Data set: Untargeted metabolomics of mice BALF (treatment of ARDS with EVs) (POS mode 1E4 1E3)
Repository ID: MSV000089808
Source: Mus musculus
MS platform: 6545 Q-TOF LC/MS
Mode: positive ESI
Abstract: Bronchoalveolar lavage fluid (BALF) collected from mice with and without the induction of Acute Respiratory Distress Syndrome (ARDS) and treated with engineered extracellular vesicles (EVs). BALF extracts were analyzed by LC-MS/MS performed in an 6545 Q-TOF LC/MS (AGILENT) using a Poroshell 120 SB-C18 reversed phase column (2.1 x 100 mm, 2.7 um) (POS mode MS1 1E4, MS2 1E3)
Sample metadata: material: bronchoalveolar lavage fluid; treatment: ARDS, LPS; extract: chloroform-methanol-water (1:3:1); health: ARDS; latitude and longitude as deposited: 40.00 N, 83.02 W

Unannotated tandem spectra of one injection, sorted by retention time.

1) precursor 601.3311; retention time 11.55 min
601.3317   100 / 593.3427   3 / 89.0568   1 / 416.7207   1 / 232.1282   1 / 589.7438   1

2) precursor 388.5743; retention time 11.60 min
243.1519   100 / 287.1774   90 / 146.0943   85 / 89.0603   83 / 221.1377   76 / 199.1254   66 / 177.1107   60 / 155.1010   58 / 265.1667   48 / 124.0816   42 / 102.0673   39 / 331.7109   39 / 327.2060   35 / 74.0691   33

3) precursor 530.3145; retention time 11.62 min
530.3133   100 / 516.3149   54 / 133.0849   24 / 516.8148   11 / 305.1933   11 / 243.1478   8 / 180.1312   5 / 516.7563   4 / 371.2336   3 / 526.5919   3 / 155.0948   3 / 220.1254   2 / 161.0765   2 / 516.4083   2

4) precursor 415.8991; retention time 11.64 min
131.0591   100 / 89.0593   97 / 152.0596   38 / 196.0881   34 / 133.0860   28 / 174.0726   23 / 218.0955   11 / 130.0456   11 / 402.2052   10 / 126.0698   10 / 233.0682   10 / 100.9927   9 / 219.0978   9 / 146.0892   9

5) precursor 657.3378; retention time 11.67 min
657.3373   100 / 634.3341   26 / 655.3327   6 / 655.1935   6 / 634.8332   4 / 655.7065   3 / 625.7505   3 / 641.7937   3 / 532.1670   3 / 631.9941   3 / 654.4431   3 / 655.6657   2 / 79.0540   2 / 481.8682   2

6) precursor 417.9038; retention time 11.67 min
417.9037   100 / 411.2345   2 / 254.1440   1 / 133.0844   1 / 331.1714   1 / 399.3645   1 / 232.1240   1 / 191.7685   1

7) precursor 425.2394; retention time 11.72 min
89.0598   100 / 276.1534   67 / 232.1285   55 / 221.1370   34 / 418.9275   34 / 287.1695   28 / 254.1394   27 / 177.1136   26 / 395.9073   25 / 166.0902   25

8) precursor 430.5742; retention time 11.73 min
131.0609   100 / 89.0596   77 / 196.0872   30 / 152.0614   24 / 174.0736   21 / 133.0867   16 / 73.0645   13 / 177.1107   8 / 117.0516   8 / 108.0306   7 / 130.0482   7 / 189.0461   7 / 175.0851   7 / 218.1004   6

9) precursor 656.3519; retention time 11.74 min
656.3523   100 / 626.3806   14 / 626.8798   6 / 643.9175   3 / 650.5878   2 / 654.2198   2 / 613.6779   2 / 654.8053   2 / 637.2231   2 / 626.7902   1 / 627.3746   1 / 627.0081   1 / 89.0606   1 / 612.2028   1

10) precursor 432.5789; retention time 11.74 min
188.1048   100 / 425.9046   55 / 313.2063   46 / 133.0846   43 / 287.1334   40 / 144.0732   37 / 254.1418   36 / 425.2231   33

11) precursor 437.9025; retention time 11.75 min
437.9017   100 / 89.0598   9 / 133.0857   5 / 67.0157   3 / 177.1132   3 / 262.1256   2 / 102.0678   2 / 254.1359   2 / 240.1154   1 / 178.1149   1 / 221.1392   1 / 233.7825   1 / 184.0448   1 / 347.1368   1

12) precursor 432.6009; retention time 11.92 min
199.1265   100 / 221.1410   83 / 177.1129   76 / 243.1545   62 / 133.0861   56 / 309.1933   36 / 73.0642   27 / 287.1826   26 / 155.1004   24 / 426.9253   19 / 205.1447   19 / 265.1702   18 / 91.0721   17 / 190.1184   17

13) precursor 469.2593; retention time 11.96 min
89.0584   100 / 232.1271   72 / 145.0798   69 / 133.0851   68 / 221.1344   68 / 254.1412   61 / 433.9266   59 / 210.1142   59 / 453.2400   54 / 198.0987   52 / 319.6695   51 / 287.8408   47 / 454.9533   44 / 243.1857   44

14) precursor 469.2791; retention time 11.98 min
469.2786   100 / 133.0857   1 / 462.9537   1 / 89.0596   1 / 199.1264   1 / 221.1395   1 / 265.1642   1 / 329.1745   1 / 177.1124   1 / 331.1933   1 / 254.1440   1 / 276.1596   1 / 166.0934   1 / 345.8709   1

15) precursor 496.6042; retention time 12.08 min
496.6037   100 / 476.9589   3 / 476.9878   2 / 328.8267   2 / 481.9282   2 / 254.7886   1 / 331.2017   1 / 485.2776   1 / 461.6988   1 / 433.7105   1 / 89.0591   1 / 490.2769   1 / 287.1715   1 / 480.4124   1

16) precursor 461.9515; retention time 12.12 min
461.9514   100 / 221.1409   6 / 243.1514   4 / 265.1661   2 / 89.0602   2 / 287.1783   2 / 177.1126   1 / 375.2369   1 / 199.1230   1 / 133.0900   1 / 353.2187   1 / 168.1069   1 / 309.1925   1 / 155.0956   1

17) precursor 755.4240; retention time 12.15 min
755.4217   100 / 240.1169   2 / 752.4651   2 / 725.9259   2 / 580.7506   2 / 734.2224   2 / 752.2266   2 / 753.5211   2 / 747.9491   2 / 721.1240   1 / 93.0717   1 / 720.8918   1 / 133.0837   1 / 734.3386   1

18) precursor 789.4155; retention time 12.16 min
789.4175   100 / 766.4132   12 / 766.9139   6 / 787.8959   6 / 784.8719   3 / 776.3950   3 / 763.4537   3 / 786.4717   3 / 784.4599   3 / 786.2172   3 / 775.7980   3 / 779.3971   3 / 780.5573   3 / 786.8634   3

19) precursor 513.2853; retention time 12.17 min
513.2861   100 / 506.9414   2 / 266.1707   2 / 470.1052   1 / 265.1630   1 / 505.9561   1 / 459.2747   1 / 221.1334   1 / 195.1299   1 / 431.1668   1

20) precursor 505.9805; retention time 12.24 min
505.9801   100 / 265.1660   4 / 243.1531   3 / 199.1274   3 / 221.1394   3 / 133.0864   2 / 177.1150   1 / 309.1940   1 / 353.2190   1 / 155.0990   1 / 287.1814   1 / 397.2447   1 / 331.2101   1 / 375.2325   1

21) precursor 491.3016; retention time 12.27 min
491.3025   100 / 243.1533   6 / 221.1399   5 / 265.1661   4 / 177.1109   3 / 309.1878   2 / 199.1266   2 / 133.0839   1 / 89.0605   1 / 331.2084   1 / 124.0832   1 / 309.7004   1 / 415.2529   1 / 199.9213   1

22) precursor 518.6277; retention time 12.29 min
518.6279   100 / 320.1861   2 / 265.1672   1 / 483.9485   1 / 512.9811   1 / 133.0875   1 / 352.2596   1 / 372.6876   1

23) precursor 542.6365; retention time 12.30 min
542.6367   100 / 301.8466   2 / 111.0428   2 / 243.1517   2 / 221.1056   2 / 532.8594   2 / 131.0257   1 / 177.1064   1 / 166.0903   1 / 535.6478   1 / 287.1450   1 / 535.3041   1 / 536.3011   1 / 221.1400   1

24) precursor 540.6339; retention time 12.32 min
540.6309   100 / 520.9918   6 / 520.6490   6 / 521.3196   3 / 521.3407   3 / 535.3171   2 / 89.0605   2 / 535.6360   1 / 526.8646   1 / 336.3281   1 / 533.7012   1 / 177.1139   1 / 441.2673   1 / 534.2925   1

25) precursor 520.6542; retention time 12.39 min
520.6532   100 / 265.1657   6 / 177.1110   3 / 287.1811   3 / 243.1517   3 / 221.1382   2 / 89.0606   2 / 155.0990   2 / 397.2428   2 / 279.8424   1 / 353.2174   1 / 102.0691   1 / 397.7468   1 / 133.0875   1

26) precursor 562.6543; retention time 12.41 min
562.6537   100 / 542.9923   2 / 542.6594   2 / 292.8242   1 / 479.4489   1 / 175.0875   1 / 89.0606   1 / 131.0603   1 / 547.9800   1 / 177.1143   1 / 543.3211   1 / 468.9276   1 / 233.7887   1 / 240.1188   1

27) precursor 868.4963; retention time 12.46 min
868.4967   100 / 863.8198   1 / 743.3733   1 / 805.8071   1 / 781.1138   1 / 669.7775   1

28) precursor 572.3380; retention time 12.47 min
572.3407   100 / 133.0853   2 / 177.1127   1 / 89.0605   1 / 254.1479   1 / 287.1715   1 / 144.0773   1 / 210.1161   1 / 243.1446   1

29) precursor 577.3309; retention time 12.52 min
577.3306   100 / 574.2523   2 / 563.7407   2 / 542.3059   1 / 424.9014   1 / 557.6581   1 / 320.1835   1 / 574.3513   1 / 133.0811   1 / 87.0411   1 / 89.0598   1 / 575.6832   1 / 134.0884   1 / 562.6342   1

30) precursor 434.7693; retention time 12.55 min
434.7682   100 / 221.1409   7 / 243.1523   7 / 323.8712   5 / 133.0869   5 / 177.1128   5 / 265.1663   4 / 102.0673   3 / 89.0583   3 / 309.1968   3 / 294.8528   2 / 199.1297   2 / 279.8392   2 / 155.1008   2

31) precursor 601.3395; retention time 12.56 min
601.3394   100 / 447.2347   2 / 232.1154   2 / 585.3131   1 / 585.6473   1 / 586.6518   1 / 522.3177   1 / 89.0573   1 / 254.1391   1 / 419.2610   1 / 167.0918   1

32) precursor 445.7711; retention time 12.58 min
445.7747   100 / 221.1398   5 / 199.1278   4 / 243.1531   4 / 265.1648   3 / 177.1139   3 / 124.0816   2 / 133.0867   2 / 89.0610   2 / 309.1932   2 / 279.8432   1 / 323.8682   1 / 324.1993   1 / 353.2179   1

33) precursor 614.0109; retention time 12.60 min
614.0093   100 / 594.0328   5 / 594.6930   3 / 188.1048   2 / 594.3575   2 / 610.4003   2 / 590.8301   2 / 611.7592   2 / 583.2275   2 / 583.9283   1 / 56.9643   1 / 599.3226   1 / 607.7097   1 / 607.9972   1

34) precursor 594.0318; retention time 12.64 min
594.0331   100 / 221.1405   3 / 265.1675   3 / 243.1552   2 / 155.1005   2 / 133.0872   1 / 89.0602   1 / 397.2457   1 / 190.1185   1 / 309.1919   1 / 441.7675   1 / 529.3300   1 / 353.2183   1 / 177.1120   1

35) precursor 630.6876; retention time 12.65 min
630.6880   100 / 287.6836   1 / 615.9965   1 / 614.0073   1 / 287.1392   1 / 623.3409   1 / 624.6777   1 / 531.1058   1 / 248.0657   1

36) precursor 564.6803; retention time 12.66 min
564.6779   100 / 221.1385   5 / 243.1522   4 / 309.1920   3 / 441.2647   2 / 175.0937   2 / 133.0893   2 / 550.3453   2 / 71.0716   2 / 117.0893   2 / 485.2902   2 / 265.1591   1 / 457.4178   1 / 507.3050   1

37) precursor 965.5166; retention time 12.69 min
965.5268   100 / 942.5138   3 / 962.6321   3 / 964.0037   3 / 962.5356   3 / 930.8187   2 / 963.8517   2 / 958.3947   2 / 962.4603   2 / 956.8759   2 / 959.8808   2 / 741.0364   2 / 943.0256   1 / 959.9724   1

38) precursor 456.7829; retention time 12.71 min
456.7827   100 / 221.1410   5 / 243.1512   5 / 265.1630   4 / 353.2200   3 / 309.1920   3 / 177.1143   3 / 279.8425   2 / 80.0526   2 / 133.0851   2 / 89.0565   2 / 294.8447   2 / 87.0424   1 / 277.8162   1

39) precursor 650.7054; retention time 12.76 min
650.7053   100 / 631.0401   6 / 630.7122   4 / 133.0871   2 / 629.0131   2 / 321.8394   2 / 337.2086   2 / 497.9435   2 / 598.8323   1 / 219.1142   1 / 644.7701   1 / 636.0026   1 / 203.1286   1 / 407.2247   1

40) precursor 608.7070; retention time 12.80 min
608.7057   100 / 89.0605   5 / 221.1413   4 / 177.1098   3 / 102.0689   3 / 463.2842   2 / 124.0778   2 / 267.1776   2 / 353.2212   2 / 168.1036   2 / 132.0833   2 / 594.3643   2 / 81.0322   1 / 133.0879   1

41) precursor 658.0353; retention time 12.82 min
658.0356   100 / 654.3853   3 / 656.1031   3 / 638.0572   2 / 655.8885   2 / 472.0715   2 / 651.7299   2 / 375.2302   2 / 221.1425   1 / 177.1099   1 / 638.3690   1 / 287.1741   1

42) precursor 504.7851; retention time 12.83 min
504.7847   100 / 501.0619   7 / 489.7939   4 / 492.5073   4 / 500.8098   3 / 490.3030   2 / 313.1707   2 / 457.7675   2 / 199.1326   2 / 382.9098   2 / 133.0829   2 / 441.0375   2 / 91.0748   1 / 221.1378   1

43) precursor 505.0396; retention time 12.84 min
89.0601   100 / 133.0865   45 / 131.0623   36 / 102.0668   36 / 177.1150   26 / 67.0159   16 / 144.0753   12 / 80.0560   9 / 174.0769   9 / 175.0890   8 / 146.0927   7 / 199.0970   7 / 295.1270   6 / 90.0612   6

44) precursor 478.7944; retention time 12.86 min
478.7964   100 / 177.1124   9 / 309.1950   7 / 243.1499   6 / 353.2182   5 / 265.1660   4 / 199.1270   3 / 221.1419   3 / 367.8933   3 / 456.7801   3 / 168.1044   3 / 280.1729   3 / 430.2579   3 / 382.9025   2

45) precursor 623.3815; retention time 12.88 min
623.3812   100 / 221.1398   4 / 177.1110   3 / 618.7998   3 / 619.0914   3 / 287.1796   3 / 134.0908   3 / 441.2758   2 / 522.0356   2 / 310.1902   2 / 265.1589   2 / 133.0894   1 / 419.2538   1 / 486.2651   1

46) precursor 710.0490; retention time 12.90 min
710.0506   100 / 694.7064   16 / 708.3422   6 / 695.3880   4 / 695.0551   4 / 706.4526   3 / 168.1005   3 / 706.1849   3 / 657.3128   3 / 703.5536   3 / 703.7885   3 / 665.0851   3 / 707.9042   3 / 696.1427   3

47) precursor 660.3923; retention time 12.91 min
660.3934   100 / 177.1138   3 / 595.6874   3 / 133.0877   3 / 221.1544   2 / 199.1242   2 / 622.0908   2 / 89.0578   1 / 243.1551   1 / 595.3535   1 / 645.3823   1 / 481.2574   1 / 419.2567   1 / 541.7968   1

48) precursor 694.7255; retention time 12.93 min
694.7265   100 / 680.0363   6 / 675.0660   6 / 674.7324   4 / 686.9958   3 / 688.8506   3 / 686.9582   3 / 686.1028   3 / 669.8161   3 / 674.0918   3 / 177.1115   2 / 675.4043   2 / 673.3836   2 / 652.4988   1

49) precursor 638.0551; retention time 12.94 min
638.0539   100 / 617.9616   4 / 635.7092   4 / 190.1231   4 / 553.7795   3 / 287.1754   3 / 496.9910   2 / 633.7789   2 / 314.8727   2 / 456.2800   2 / 609.0394   2 / 134.0906   2 / 617.8716   2 / 133.0823   1

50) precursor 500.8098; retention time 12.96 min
500.8100   100 / 265.1671   7 / 243.1551   6 / 309.1896   4 / 199.1298   3 / 133.0867   3 / 287.1810   3 / 490.3064   2 / 161.1131   2 / 323.8637   2 / 177.1136   2 / 117.0876   2 / 212.1326   2 / 279.8416   2

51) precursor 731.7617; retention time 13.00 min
731.7620   100 / 711.7413   3 / 729.3931   2 / 729.4980   2 / 711.4106   1 / 726.4292   1 / 728.8297   1 / 728.4744   1 / 714.6188   1 / 729.8224   1 / 697.6945   1 / 715.3329   1 / 725.5251   1 / 721.9683   1

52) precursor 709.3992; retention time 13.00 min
709.3975   100 / 232.1301   6 / 701.7347   5 / 707.5886   5 / 697.0042   5 / 683.0630   5 / 703.5748   5 / 702.0725   5 / 701.5230   5 / 703.2677   4 / 703.3969   4 / 689.4221   4 / 695.0472   4 / 624.5392   4

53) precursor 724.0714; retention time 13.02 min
724.0691   100 / 709.3832   9 / 702.3859   6 / 722.3124   4 / 709.7278   3 / 722.4966   3 / 721.1820   3 / 721.4236   3 / 702.0148   3 / 715.5582   3 / 720.2891   3 / 720.6108   3 / 722.0750   3 / 700.6851   3

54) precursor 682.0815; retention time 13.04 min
682.0823   100 / 656.0987   6 / 595.9252   6 / 679.0709   6 / 662.3593   6 / 621.5297   6 / 529.1234   5 / 658.5688   5 / 155.1078   4 / 188.1046   4 / 309.1910   4 / 626.3707   4 / 573.3364   3 / 485.2895   3

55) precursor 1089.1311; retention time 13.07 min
1089.1268   100 / 885.5413   1 / 265.1605   1

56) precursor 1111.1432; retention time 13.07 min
1111.1416   100 / 1095.6305   1

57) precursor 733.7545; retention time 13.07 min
733.7540   100 / 729.5573   2 / 721.7976   2 / 729.1458   2 / 731.0278   2 / 546.3125   1 / 686.1833   1 / 141.0939   1 / 719.0950   1 / 177.1144   1 / 615.5005   1

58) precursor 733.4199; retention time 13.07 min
733.4188   100 / 724.3102   2 / 657.7262   2 / 730.4549   2 / 682.9368   1 / 679.4624   1 / 721.5430   1 / 363.2044   1 / 635.9056   1 / 728.4404   1 / 559.9986   1

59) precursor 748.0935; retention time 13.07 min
748.0952   100 / 643.4564   1 / 746.1379   1 / 124.0788   1 / 728.8307   1 / 733.7293   1 / 714.2802   1 / 89.0593   1 / 177.1110   1 / 716.4119   1

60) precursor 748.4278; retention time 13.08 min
748.4276   100 / 742.8156   1 / 199.1154   1 / 746.1379   1 / 723.8459   1 / 656.2930   1 / 73.0291   1

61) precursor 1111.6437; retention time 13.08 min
1111.6445   100 / 491.8687   1 / 1088.6195   1

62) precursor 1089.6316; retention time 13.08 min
1089.6300   100 / 1082.4957   2 / 898.7208   2 / 1087.4072   2

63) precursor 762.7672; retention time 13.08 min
762.7670   100 / 735.3871   2 / 760.7258   2 / 760.2244   2 / 738.6815   2 / 89.9153   1 / 89.0598   1 / 681.0942   1 / 741.0808   1

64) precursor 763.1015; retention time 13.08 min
763.1003   100 / 759.4659   2 / 742.5945   2 / 648.0594   1 / 748.0928   1 / 757.0464   1 / 710.0532   1 / 729.2518   1

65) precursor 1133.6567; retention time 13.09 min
1133.6567   100 / 1043.4381   2 / 581.9492   2 / 1130.3942   2 / 1131.6099   2

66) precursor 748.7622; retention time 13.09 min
748.7621   100 / 747.2144   2 / 729.1080   2 / 745.1024   2 / 710.1491   2 / 580.0011   2 / 691.0790   1 / 734.0611   1 / 708.0221   1 / 698.7277   1

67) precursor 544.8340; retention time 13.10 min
544.8328   100 / 199.1257   5 / 155.0983   4 / 133.0875   4 / 331.7048   3 / 243.1559   3 / 397.2420   3 / 507.5526   2 / 221.1380   2 / 538.8397   2 / 279.8422   2 / 483.0484   2 / 261.2567   2 / 102.0694   2

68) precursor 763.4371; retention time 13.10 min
763.4346   100 / 760.2178   2 / 759.1450   2 / 638.1185   2 / 729.3830   2 / 722.7686   2 / 555.8010   2 / 105.0628   1 / 699.6232   1 / 748.4047   1

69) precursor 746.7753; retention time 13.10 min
746.7747   100 / 664.5005   2 / 742.1898   2 / 89.0613   2 / 133.0877   2 / 726.4202   1 / 723.8323   1 / 131.0693   1 / 726.0820   1 / 735.4105   1 / 374.1891   1 / 189.0420   1 / 177.1139   1 / 144.0779   1

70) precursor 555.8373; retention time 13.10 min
555.8357   100 / 221.1392   4 / 353.2175   3 / 309.1907   3 / 527.1292   2 / 89.0607   2 / 243.1484   2 / 427.2652   2 / 500.6628   2 / 168.1040   2 / 199.1266   2 / 455.9622   2 / 499.9767   2 / 550.8092   2

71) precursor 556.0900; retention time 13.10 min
556.0880   100 / 323.8671   4 / 265.1653   4 / 102.0674   4 / 353.2220   3 / 133.0851   3 / 89.0619   2 / 155.1013   2 / 71.0529   2 / 452.7833   2 / 533.5838   2 / 544.0056   2 / 515.3194   2 / 552.0861   2

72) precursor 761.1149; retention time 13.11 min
761.1140   100 / 759.6074   4 / 758.5367   2 / 651.5178   2 / 753.6887   2 / 756.0733   2 / 758.8949   2 / 752.3600   2 / 749.7289   2 / 758.3125   2 / 757.9199   2 / 755.4280   1 / 113.0577   1 / 51.0777   1

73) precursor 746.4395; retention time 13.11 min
746.4397   100 / 740.0146   2 / 743.2342   2 / 723.6965   2 / 720.7831   2 / 732.8635   2 / 683.7974   1 / 568.0979   1 / 718.9653   1 / 604.2098   1 / 89.0596   1 / 239.1260   1 / 740.7543   1 / 728.4130   1

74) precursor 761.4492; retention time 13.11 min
761.4467   100 / 755.5201   3 / 759.3433   2 / 472.4769   2 / 715.1034   2 / 740.7606   2 / 755.4407   2 / 755.6957   2 / 232.1274   2 / 738.9066   1 / 746.4217   1 / 741.0977   1 / 758.8012   1 / 309.1846   1

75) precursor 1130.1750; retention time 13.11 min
1130.1741   100 / 1128.2689   3 / 1106.8105   3 / 107.0807   1 / 1128.3977   1 / 1122.2922   1 / 1106.9492   1

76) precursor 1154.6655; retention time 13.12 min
1154.6654   100 / 1120.1897   2 / 975.1602   2 / 1151.6277   2 / 1012.1605   2 / 1152.3595   1 / 1147.1328   1

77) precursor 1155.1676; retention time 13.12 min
1155.1676   100 / 1150.5868   1 / 109.1130   1

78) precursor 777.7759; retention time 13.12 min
777.7761   100 / 762.7591   2 / 774.1669   1 / 758.5845   1 / 772.7721   1 / 757.8996   1 / 775.9586   1 / 771.5939   1 / 762.8299   1 / 774.7451   1 / 695.2494   1 / 774.4732   1 / 720.4194   1

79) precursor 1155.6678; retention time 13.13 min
1155.6691   100 / 1039.7256   2 / 1153.9084   2 / 1148.2832   1 / 1145.1168   1

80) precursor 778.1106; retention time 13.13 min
778.1104   100 / 775.7208   2 / 776.1679   2 / 776.4567   2 / 771.8338   2 / 774.1035   1 / 766.4694   1 / 467.7788   1 / 749.1459   1

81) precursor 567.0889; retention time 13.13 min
567.0930   100 / 89.0611   4 / 221.1423   2 / 279.8155   2 / 265.1603   2 / 199.1272   2 / 133.0884   2 / 485.9624   2 / 367.8935   2 / 375.2228   2 / 243.1523   2 / 452.2490   2 / 294.8484   1 / 244.1576   1

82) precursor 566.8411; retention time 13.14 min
566.8398   100 / 441.2647   3 / 89.0612   3 / 309.1930   2 / 375.2360   2 / 456.2849   2 / 221.1342   2 / 124.0780   2 / 243.1520   2 / 73.0663   1 / 533.8281   1 / 244.1569   1 / 562.3405   1 / 562.0523   1

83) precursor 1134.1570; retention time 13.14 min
1134.1555   100 / 1128.9723   3 / 1131.0052   3 / 1131.5557   2

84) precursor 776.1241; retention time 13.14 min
776.1232   100 / 770.1145   2 / 769.9430   2 / 767.1948   2 / 772.3226   2 / 774.1214   2 / 770.6161   2 / 762.0415   2 / 769.7341   2 / 573.2641   2 / 713.4629   2 / 768.6685   1 / 761.3907   1 / 756.7599   1

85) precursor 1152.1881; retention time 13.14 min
1152.1866   100 / 512.6688   2 / 89.0598   2 / 1149.0339   2 / 1149.4423   1 / 1142.5823   1 / 445.2398   1 / 452.8844   1 / 1147.7765   1 / 1096.6652   1 / 1099.8364   1

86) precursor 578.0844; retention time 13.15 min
578.0900   100 / 353.2193   3 / 518.3271   3 / 287.1703   3 / 559.3369   3 / 323.8456   2 / 500.3088   2 / 133.0854   2 / 199.1271   2 / 250.8160   2 / 265.1424   2 / 440.2379   2 / 375.2447   2 / 456.8951   2

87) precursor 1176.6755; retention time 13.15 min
1176.6763   100 / 1065.5226   2 / 1172.7919   2 / 1174.7745   2 / 854.5798   1 / 879.5553   1

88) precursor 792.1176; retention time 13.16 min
792.1168   100 / 789.5229   2 / 782.7029   2 / 777.5120   2 / 781.0631   2 / 776.2643   2 / 788.5494   2 / 789.3958   1 / 786.6691   1 / 787.3398   1 / 717.5953   1 / 777.0626   1 / 405.2646   1 / 785.7910   1

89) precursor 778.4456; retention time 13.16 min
778.4473   100 / 776.5842   4 / 776.5032   3 / 329.1975   3 / 757.4753   3 / 712.6942   3 / 774.7338   3 / 774.2174   3 / 762.7616   3 / 755.5123   3 / 775.7262   2 / 736.3300   1 / 740.8009   1 / 530.9138   1

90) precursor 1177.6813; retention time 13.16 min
1177.6819   100 / 1175.6000   3 / 1175.8112   3 / 1091.9769   3 / 1176.1659   1 / 946.4332   1 / 1098.6818   1 / 619.0962   1 / 1176.0101   1 / 837.0146   1

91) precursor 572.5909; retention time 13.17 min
572.5891   100 / 567.5982   5 / 295.8512   4 / 539.3242   4 / 477.2647   3 / 492.9551   3 / 426.9233   3 / 551.3235   2 / 89.0625   2 / 566.3339   2 / 560.8111   2 / 221.1370   2 / 102.0703   2 / 478.2815   2
